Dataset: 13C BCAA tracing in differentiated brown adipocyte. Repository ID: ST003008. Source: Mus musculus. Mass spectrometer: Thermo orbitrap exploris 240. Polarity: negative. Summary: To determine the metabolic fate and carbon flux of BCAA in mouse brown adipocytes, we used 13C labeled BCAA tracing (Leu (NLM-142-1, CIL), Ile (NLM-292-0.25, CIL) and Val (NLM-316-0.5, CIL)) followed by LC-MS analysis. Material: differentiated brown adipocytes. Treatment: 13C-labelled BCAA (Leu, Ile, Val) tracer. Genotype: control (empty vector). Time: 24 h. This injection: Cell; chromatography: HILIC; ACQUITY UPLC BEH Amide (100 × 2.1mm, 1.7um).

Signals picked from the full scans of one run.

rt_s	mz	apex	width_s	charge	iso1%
509	537.9785	1.9e5	3	-	-
509	254.9134	1.8e5	26	-	-
509	274.8724	9.4e4	7	-	-
509	270.9255	7.6e4	11	-	-
510	328.9237	2.2e5	5	-	-
510	373.9704	1.1e5	13	-	-
511	136.9646	6.5e5	10	-	-
511	173.0091	6.2e5	7	-	-
511	176.9359	3.3e5	3	-	-
511	336.8900	1.5e5	3	-	-
511	336.8776	1.1e5	3	-	-
511	549.9898	1.0e5	6	-	-
511	478.9776	1.0e5	4	-	-
512	112.9856	6.9e5	4	-	-
512	217.0030	6.9e5	72	1	8
512	371.9740	3.6e5	10	-	-
512	273.9424	1.9e5	4	-	-
512	143.9157	1.6e5	10	-	-
512	450.9478	1.5e5	10	-	-
512	113.0155	1.4e5	17	-	-
512	202.0739	1.2e5	14	-	-
512	496.9882	1.1e5	4	-	-
512	415.0174	1.1e5	30	-	-
512	535.9628	8.2e4	3	-	-
512	504.9734	8.2e4	3	-	-
512	385.0068	8.2e4	30	-	-
513	129.0194	1.2e5	20	-	-
513	338.9882	7.5e4	6	-	-
514	270.0031	9.2e4	26	-	-
514	174.9469	5.5e5	15	-	-
514	252.9244	4.3e5	14	-	-
514	234.9137	1.9e5	14	-	-
514	330.9019	1.6e5	9	-	-
514	310.9300	1.1e5	11	-	-
514	348.9116	9.7e4	12	-	-
515	101.0244	2.1e5	95	-	-
515	179.0381	1.6e5	7	-	-
515	312.8912	1.2e5	13	-	-
516	96.9696	7.4e5	19	-	-
516	116.9286	4.3e5	11	-	-
